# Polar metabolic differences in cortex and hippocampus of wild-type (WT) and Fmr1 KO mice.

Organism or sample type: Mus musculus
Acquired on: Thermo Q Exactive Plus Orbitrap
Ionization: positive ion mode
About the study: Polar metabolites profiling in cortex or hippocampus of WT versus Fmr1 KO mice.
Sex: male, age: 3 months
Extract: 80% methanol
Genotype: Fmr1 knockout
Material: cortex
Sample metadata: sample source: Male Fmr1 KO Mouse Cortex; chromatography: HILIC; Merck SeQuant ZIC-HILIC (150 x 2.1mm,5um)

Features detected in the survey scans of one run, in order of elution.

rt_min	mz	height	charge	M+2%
2.82	217.107	4.9e4	-	-
2.84	92.037	5.4e5	-	-
2.84	75.100	4.3e5	-	-
2.84	191.085	3.8e5	-	-
2.84	159.113	3.8e5	-	-
2.84	72.081	2.7e5	-	-
2.84	143.118	2.7e5	-	-
2.84	198.128	2.1e5	-	-
2.84	112.112	1.2e5	-	-
2.84	117.103	1.1e5	-	-
2.84	83.086	8.4e4	-	-
2.84	98.060	7.8e4	-	-
2.84	116.107	7.7e4	-	-
2.84	383.217	7.2e4	-	-
2.84	184.181	6.0e4	-	-
2.84	180.102	5.4e4	-	-
2.87	123.043	1.9e5	-	-
2.87	229.155	6.3e4	-	-
2.87	162.112	6.0e4	-	-
2.87	151.087	5.7e4	-	-
2.87	203.223	4.8e4	-	-
2.89	130.086	4.7e5	-	-
2.89	79.042	1.6e5	-	-
2.89	279.101	9.0e4	-	-
2.89	402.357	7.8e4	-	-
2.89	102.055	6.4e4	-	-
2.89	340.393	6.0e4	-	-
2.89	253.216	5.9e4	-	-
2.89	324.217	5.2e4	-	-
2.94	120.089	6.2e4	-	-
2.96	113.071	7.4e4	-	-
2.98	123.043	5.6e5	-	-
2.98	409.271	5.0e5	-	-
2.98	435.167	2.2e5	-	-
2.98	237.196	9.9e4	-	-
3.01	123.099	4.3e5	-	-
3.01	417.376	1.4e5	-	-
3.01	148.097	1.2e5	-	-
3.01	373.321	1.0e5	-	-
3.03	79.022	2.1e5	-	-
3.03	106.029	9.9e4	-	-
3.03	88.078	8.8e4	-	-
3.03	112.076	8.4e4	-	-
3.06	159.100	3.9e5	-	-
3.06	78.034	3.3e5	-	-
3.06	144.138	1.5e5	-	-
3.06	290.074	1.3e5	-	-
3.06	87.092	1.3e5	-	-
3.06	193.122	7.1e4	-	-
3.08	79.042	3.3e5	-	-
3.08	105.045	2.6e5	-	-
3.10	284.331	2.0e5	-	-
3.10	73.077	1.4e5	-	-
3.10	265.079	1.2e5	-	-
3.10	169.133	1.1e5	-	-
3.10	108.045	9.8e4	-	-
3.10	663.452	7.0e4	-	-
3.10	251.054	6.1e4	-	-
3.13	261.121	1.2e5	-	-
3.13	280.096	1.1e5	-	-
3.13	126.066	1.1e5	-	-
3.13	287.061	1.0e5	-	-
3.13	76.076	6.4e4	-	-
3.15	123.012	3.7e5	-	-
3.15	123.101	2.8e5	-	-
3.15	154.050	2.0e5	-	-
3.15	271.143	9.5e4	-	-
3.15	204.069	6.8e4	-	-
3.18	125.071	1.5e5	-	-
3.18	91.030	1.1e5	-	-
3.18	235.080	7.4e4	-	-
3.20	148.042	4.0e5	-	-
3.20	103.956	3.5e5	-	-
3.20	161.092	2.6e5	-	-
3.20	206.067	9.1e4	-	-
3.20	97.040	5.8e4	-	-
3.22	202.180	3.7e5	-	-
3.22	144.065	3.0e5	-	-
3.22	128.071	1.3e5	-	-
3.22	192.069	9.4e4	-	-
3.22	150.058	9.3e4	-	-
3.22	220.064	6.4e4	-	-
3.22	878.814	5.8e4	-	-
3.25	119.086	4.5e5	-	-
3.25	203.139	9.2e4	-	-
3.25	731.604	4.5e4	-	-
3.25	212.164	3.5e4	-	-
3.27	161.096	9.6e4	-	-
3.27	152.107	6.2e4	-	-
3.27	134.071	5.8e4	-	-
3.27	199.108	5.5e4	-	-
3.27	207.060	5.4e4	-	-
3.27	152.082	3.5e4	-	-
3.30	103.956	5.6e5	-	-
3.30	105.954	2.8e5	-	-
3.30	278.038	2.7e5	-	-
3.30	224.914	2.2e5	-	-
3.30	193.108	2.0e5	-	-
3.30	192.138	1.3e5	-	-
3.30	144.102	9.2e4	-	-
